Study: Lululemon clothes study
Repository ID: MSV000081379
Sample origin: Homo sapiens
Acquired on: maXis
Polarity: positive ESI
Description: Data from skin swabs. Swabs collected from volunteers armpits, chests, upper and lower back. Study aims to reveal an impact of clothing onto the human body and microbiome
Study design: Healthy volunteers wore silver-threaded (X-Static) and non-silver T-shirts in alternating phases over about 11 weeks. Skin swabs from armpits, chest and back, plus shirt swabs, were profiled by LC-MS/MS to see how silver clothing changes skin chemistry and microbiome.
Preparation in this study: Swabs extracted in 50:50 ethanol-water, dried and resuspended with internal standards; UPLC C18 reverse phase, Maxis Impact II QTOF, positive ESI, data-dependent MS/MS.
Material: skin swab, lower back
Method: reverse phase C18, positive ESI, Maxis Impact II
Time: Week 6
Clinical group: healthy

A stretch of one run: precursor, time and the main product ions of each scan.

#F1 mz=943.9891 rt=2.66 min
mz_values <- c(943.991, 937.007, 921.835, 864.235, 858.507, 852.205, 848.953, 835.337, 797.590, 790.267, 764.466, 660.553, 595.054, 513.158, 499.179, 429.214, 406.071, 402.172, 215.119, 104.109)
intensity_values <- c(100, 13, 11, 10, 10, 11, 18, 6, 23, 14, 20, 13, 31, 16, 18, 15, 18, 13, 13, 16)

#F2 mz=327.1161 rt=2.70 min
mz_values <- c(327.114, 325.232, 316.244, 314.088, 310.976, 305.250, 303.076, 291.110, 290.886, 276.160, 270.219, 269.097, 268.085, 268.013, 267.287, 267.157, 267.083, 267.045, 265.775, 265.094, 251.060, 247.028, 239.034, 219.089, 219.015, 211.072, 197.111, 165.049, 151.069)
intensity_values <- c(14, 10, 9, 10, 9, 2, 9, 7, 11, 9, 7, 7, 32, 6, 5, 6, 100, 7, 5, 10, 7, 7, 10, 9, 10, 8, 9, 9, 11)

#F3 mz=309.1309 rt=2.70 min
mz_values <- c(309.129, 305.943, 293.214, 290.998, 287.932, 275.082, 269.054, 268.053, 262.981, 250.978, 227.135, 210.959, 209.124, 205.037, 202.108, 191.005, 165.087, 136.077, 113.063)
intensity_values <- c(100, 5, 13, 6, 14, 11, 12, 10, 12, 16, 13, 11, 3, 17, 13, 15, 16, 16, 12)

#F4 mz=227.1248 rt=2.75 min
mz_values <- c(227.125, 217.077, 210.090, 209.154, 208.019, 168.924, 158.966, 133.106)
intensity_values <- c(100, 16, 17, 18, 11, 12, 15, 16)

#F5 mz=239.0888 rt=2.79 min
mz_values <- c(239.089, 223.128, 218.941, 214.990, 207.084, 203.122, 196.884, 192.124, 192.077, 192.047, 191.920, 185.982, 179.105, 165.051, 163.077, 133.099, 120.078, 114.008, 105.033)
intensity_values <- c(100, 3, 6, 6, 5, 4, 5, 2, 2, 3, 2, 5, 4, 6, 6, 4, 4, 4, 4)

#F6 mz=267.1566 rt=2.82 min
mz_values <- c(267.155, 257.152, 251.123, 250.937, 250.073, 249.129, 247.068, 209.109, 206.131, 175.982, 147.118, 123.080)
intensity_values <- c(100, 11, 9, 9, 9, 18, 9, 16, 9, 3, 12, 18)

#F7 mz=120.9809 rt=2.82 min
mz_values <- c(120.984, 102.972, 97.026, 84.984, 84.958)
intensity_values <- c(17, 44, 26, 28, 100)

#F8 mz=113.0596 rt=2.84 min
mz_values <- c(113.362, 113.060, 113.024)
intensity_values <- c(4, 100, 11)

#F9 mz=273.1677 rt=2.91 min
mz_values <- c(273.165, 255.090, 236.963, 201.002, 200.153, 190.076, 182.880, 167.071, 121.097, 97.065)
intensity_values <- c(100, 15, 19, 24, 18, 28, 24, 15, 35, 30)

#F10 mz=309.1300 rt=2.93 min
mz_values <- c(309.133, 293.026, 291.076, 269.934, 264.203, 262.900, 250.114, 249.107, 247.990, 241.058, 232.129, 215.145, 215.022, 201.002, 172.005, 161.098, 126.923)
intensity_values <- c(100, 28, 19, 15, 15, 24, 22, 14, 18, 20, 16, 21, 26, 21, 26, 22, 5)

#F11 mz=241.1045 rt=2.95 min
mz_values <- c(241.103, 238.258, 205.168, 205.134, 195.025, 193.005, 181.044, 171.961, 164.090, 125.030, 96.056)
intensity_values <- c(100, 3, 4, 6, 6, 4, 11, 11, 9, 7, 9)

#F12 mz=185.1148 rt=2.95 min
mz_values <- c(185.113, 127.087, 95.086)
intensity_values <- c(100, 14, 20)

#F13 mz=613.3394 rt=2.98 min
mz_values <- c(613.335, 611.384, 611.185, 602.988, 569.133, 558.197, 547.209, 546.944, 534.100, 522.884, 521.896, 503.727, 498.818, 477.249, 459.101, 443.398, 439.073, 419.140, 410.929, 406.938, 369.221, 365.134, 362.062, 356.919, 355.194, 339.161, 327.008, 309.040, 300.360, 294.053, 284.136, 267.156, 267.117, 251.060, 231.092, 177.109)
intensity_values <- c(100, 7, 14, 10, 10, 8, 10, 10, 6, 6, 9, 10, 13, 9, 6, 16, 8, 7, 13, 16, 8, 8, 10, 7, 5, 7, 6, 12, 4, 8, 4, 12, 11, 7, 7, 10)

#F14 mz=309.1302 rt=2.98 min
mz_values <- c(309.130, 305.121, 291.191, 288.043, 287.921, 279.059, 273.156, 255.927, 254.870, 253.137, 250.180, 215.127, 207.015, 198.085, 183.096, 174.964, 149.061, 133.087, 125.085)
intensity_values <- c(100, 8, 14, 16, 12, 15, 16, 12, 12, 17, 13, 11, 13, 17, 12, 16, 15, 12, 3)

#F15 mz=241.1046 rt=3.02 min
mz_values <- c(241.104, 233.238, 223.113, 212.919, 202.011, 194.911, 187.877, 184.059, 165.087, 159.066, 105.031)
intensity_values <- c(100, 6, 9, 10, 7, 11, 7, 7, 9, 6, 9)

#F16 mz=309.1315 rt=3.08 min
mz_values <- c(309.130, 307.155, 292.948, 291.195, 291.102, 286.039, 274.043, 263.107, 263.045, 249.101, 249.073, 247.097, 242.058, 235.094, 230.984, 223.143, 222.076, 219.086, 203.071, 203.003, 167.072, 150.903, 149.037, 131.975, 112.985)
intensity_values <- c(100, 42, 8, 10, 11, 21, 10, 12, 10, 14, 12, 11, 16, 11, 10, 14, 13, 16, 12, 14, 15, 8, 11, 15, 22)

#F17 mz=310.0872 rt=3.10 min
mz_values <- c(310.088, 293.105, 293.053, 291.175, 291.093, 281.086, 281.033, 278.046, 267.052, 263.087, 262.013, 251.173, 245.085, 245.063, 245.041, 229.044, 222.106, 221.062, 219.044, 219.000, 207.067, 201.005, 195.097, 176.958)
intensity_values <- c(91, 37, 51, 77, 49, 57, 40, 69, 94, 69, 66, 66, 74, 51, 46, 63, 94, 63, 57, 40, 60, 69, 100, 63)

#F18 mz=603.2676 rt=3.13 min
mz_values <- c(577.679, 566.898, 543.136, 528.432, 511.841, 491.061, 441.148, 440.141, 439.052, 437.230, 434.200, 433.184, 433.134, 432.881, 430.341, 419.793, 417.178, 416.163, 415.164, 415.102, 413.144, 402.125, 399.432, 395.205, 369.917, 342.017, 303.970, 281.086, 263.080, 245.071, 236.078, 233.076, 227.053, 227.026, 199.030, 174.059)
intensity_values <- c(9, 12, 9, 10, 11, 11, 10, 8, 11, 9, 10, 13, 9, 11, 12, 8, 8, 41, 100, 9, 8, 9, 9, 10, 11, 12, 12, 9, 14, 19, 9, 12, 11, 12, 8, 10)

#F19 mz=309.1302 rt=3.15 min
mz_values <- c(309.131, 307.147, 294.057, 291.148, 290.102, 289.936, 264.073, 238.234, 230.881, 227.060, 225.024, 223.056, 122.103)
intensity_values <- c(100, 39, 14, 18, 23, 13, 16, 10, 10, 18, 11, 39, 29)

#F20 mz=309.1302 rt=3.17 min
mz_values <- c(309.130, 307.154, 293.224, 272.887, 271.008, 251.903, 249.142, 181.043, 149.017, 133.103)
intensity_values <- c(100, 29, 11, 12, 18, 23, 5, 21, 15, 12)

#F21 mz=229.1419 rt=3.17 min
mz_values <- c(229.142, 227.099, 219.065, 217.039, 209.942, 204.943, 191.947, 189.069, 167.071, 165.087, 134.962, 130.911, 81.028)
intensity_values <- c(100, 9, 10, 6, 7, 10, 10, 9, 10, 17, 9, 3, 14)

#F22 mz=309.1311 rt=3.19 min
mz_values <- c(309.129, 307.151, 306.682, 293.132, 291.175, 290.896, 289.143, 286.056, 283.321, 276.147, 276.041, 265.055, 242.932, 238.760, 238.108, 185.128, 184.027, 171.045, 153.058)
intensity_values <- c(100, 31, 9, 6, 9, 18, 9, 17, 3, 16, 13, 8, 12, 5, 19, 11, 14, 13, 14)

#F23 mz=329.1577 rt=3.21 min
mz_values <- c(329.157, 327.055, 326.825, 325.239, 316.085, 315.950, 312.942, 312.202, 311.102, 307.879, 304.937, 293.176, 290.896, 258.966, 242.098, 225.122, 225.083, 211.066, 209.089, 146.098, 124.050)
intensity_values <- c(100, 7, 5, 5, 11, 14, 8, 13, 7, 12, 6, 8, 10, 7, 14, 11, 9, 8, 8, 8, 11)

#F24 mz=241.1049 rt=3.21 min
mz_values <- c(241.103, 223.169, 223.122, 194.136, 183.026, 167.091, 166.099, 152.964, 150.937, 149.095, 133.048)
intensity_values <- c(100, 7, 11, 16, 8, 12, 10, 10, 9, 16, 15)

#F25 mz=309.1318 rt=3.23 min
mz_values <- c(309.134, 307.156, 304.975, 300.895, 291.131, 290.886, 278.069, 264.912, 263.123, 260.915, 237.982, 237.141, 224.116, 221.886, 206.975, 170.057, 167.022, 159.104, 150.121, 116.935)
intensity_values <- c(100, 30, 9, 19, 37, 16, 30, 22, 23, 29, 22, 21, 15, 17, 25, 14, 23, 16, 27, 5)

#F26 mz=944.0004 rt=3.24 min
mz_values <- c(943.997, 940.791, 924.952, 902.002, 889.908, 882.876, 855.994, 847.717, 846.842, 788.639, 783.123, 770.579, 750.773, 740.105, 737.020, 697.687, 693.066, 647.130, 633.704, 624.036, 608.228, 580.613, 580.416, 566.472, 543.457, 530.760, 500.194, 468.157, 412.053, 370.186, 318.138, 317.137, 269.133, 227.060, 226.841)
intensity_values <- c(100, 17, 17, 19, 23, 12, 16, 15, 16, 21, 23, 23, 22, 11, 5, 21, 17, 20, 34, 22, 21, 21, 27, 23, 17, 33, 14, 14, 17, 23, 23, 20, 23, 18, 5)

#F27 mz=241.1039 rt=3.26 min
mz_values <- c(241.105, 238.081, 230.939, 223.143, 219.080, 199.025, 193.163, 193.020, 179.111, 123.043)
intensity_values <- c(100, 14, 14, 16, 17, 8, 9, 9, 16, 11)

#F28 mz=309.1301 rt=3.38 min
mz_values <- c(309.130, 307.255, 307.198, 305.984, 305.121, 299.801, 299.077, 293.167, 287.094, 283.079, 275.088, 269.917, 251.161, 229.931, 227.060, 212.071, 199.101, 195.133, 195.100, 175.132, 155.110, 151.098, 115.071, 107.084)
intensity_values <- c(100, 19, 15, 12, 12, 13, 23, 22, 11, 17, 14, 13, 10, 16, 10, 16, 12, 12, 14, 21, 17, 20, 14, 17)

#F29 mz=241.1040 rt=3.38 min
mz_values <- c(241.104, 233.067, 223.142, 217.127, 217.077, 214.013, 198.152, 176.998, 123.082)
intensity_values <- c(100, 16, 10, 13, 9, 14, 13, 14, 16)

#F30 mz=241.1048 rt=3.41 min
mz_values <- c(241.107, 219.106, 185.079, 173.980, 172.997, 149.906, 143.038, 139.083, 137.099, 114.947)
intensity_values <- c(100, 12, 15, 5, 10, 9, 5, 10, 15, 4)

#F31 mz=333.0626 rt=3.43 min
mz_values <- c(333.063, 331.217, 331.145, 324.224, 313.911, 303.103, 291.148, 288.943, 272.127, 266.142, 238.861, 203.131, 184.075, 167.069, 161.056, 159.053, 149.059, 137.060, 129.077, 113.055)
intensity_values <- c(100, 14, 12, 8, 12, 22, 13, 27, 14, 10, 22, 26, 21, 23, 13, 27, 11, 35, 16, 16)

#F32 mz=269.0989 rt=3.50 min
mz_values <- c(269.099, 267.167, 267.114, 267.091, 266.812, 259.078, 252.957, 250.035, 249.063, 241.089, 228.891, 207.041, 180.015, 177.128, 165.087, 159.078, 143.066, 137.059)
intensity_values <- c(100, 7, 7, 14, 4, 8, 9, 9, 9, 9, 11, 13, 10, 12, 12, 8, 7, 11)

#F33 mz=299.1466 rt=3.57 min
mz_values <- c(299.147, 297.249, 297.163, 290.123, 286.929, 282.166, 281.137, 265.094, 263.272, 240.097, 213.108, 119.086, 106.067)
intensity_values <- c(100, 9, 10, 5, 7, 5, 9, 6, 8, 7, 8, 15, 10)

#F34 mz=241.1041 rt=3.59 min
mz_values <- c(241.105, 231.093, 223.134, 223.021, 189.127, 176.025, 159.142, 150.092, 127.110, 120.107, 120.092, 99.085)
intensity_values <- c(100, 10, 12, 4, 9, 10, 13, 8, 7, 4, 8, 8)

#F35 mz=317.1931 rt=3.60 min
mz_values <- c(317.195, 315.152, 308.124, 301.128, 283.194, 281.210, 279.207, 247.047, 223.152, 206.930, 188.146, 183.099, 149.057, 107.047)
intensity_values <- c(100, 15, 19, 9, 17, 16, 10, 24, 17, 22, 15, 22, 13, 9)

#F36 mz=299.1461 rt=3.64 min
mz_values <- c(299.144, 297.241, 297.138, 281.922, 254.909, 232.023, 223.074, 201.101, 188.110, 185.133, 167.140, 167.022, 125.099)
intensity_values <- c(100, 15, 12, 10, 16, 14, 8, 16, 7, 11, 15, 13, 17)

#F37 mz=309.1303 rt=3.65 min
mz_values <- c(309.132, 307.156, 284.186, 279.919, 275.046, 267.056, 261.101, 257.187, 249.139, 236.038, 210.089, 205.922, 193.161, 193.061, 101.061)
intensity_values <- c(100, 9, 17, 18, 23, 11, 15, 11, 17, 9, 13, 24, 21, 11, 18)

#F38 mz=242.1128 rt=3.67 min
mz_values <- c(242.113, 223.092, 218.988, 213.949, 209.155, 201.095, 182.113, 163.107, 153.090, 135.121)
intensity_values <- c(100, 28, 49, 23, 66, 60, 70, 57, 60, 70)

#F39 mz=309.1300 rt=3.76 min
mz_values <- c(309.130, 307.191, 297.272, 290.177, 268.927, 266.948, 256.067, 251.079, 226.107, 207.141, 198.049, 197.158, 197.136, 193.136, 169.126, 157.140, 101.057)
intensity_values <- c(100, 15, 7, 14, 15, 19, 12, 12, 18, 13, 13, 18, 19, 17, 14, 9, 18)

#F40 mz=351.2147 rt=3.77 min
mz_values <- c(351.212, 349.205, 349.107, 335.187, 333.287, 333.148, 332.211, 331.906, 331.174, 330.899, 311.056, 307.184, 295.192, 290.163, 286.073, 276.908, 262.184, 237.113, 237.092, 221.136, 209.112, 204.148, 191.148, 182.071, 175.998, 131.089, 117.071)
intensity_values <- c(100, 14, 16, 18, 16, 18, 9, 20, 13, 16, 11, 18, 16, 17, 16, 7, 25, 12, 12, 7, 14, 10, 18, 11, 14, 17, 13)
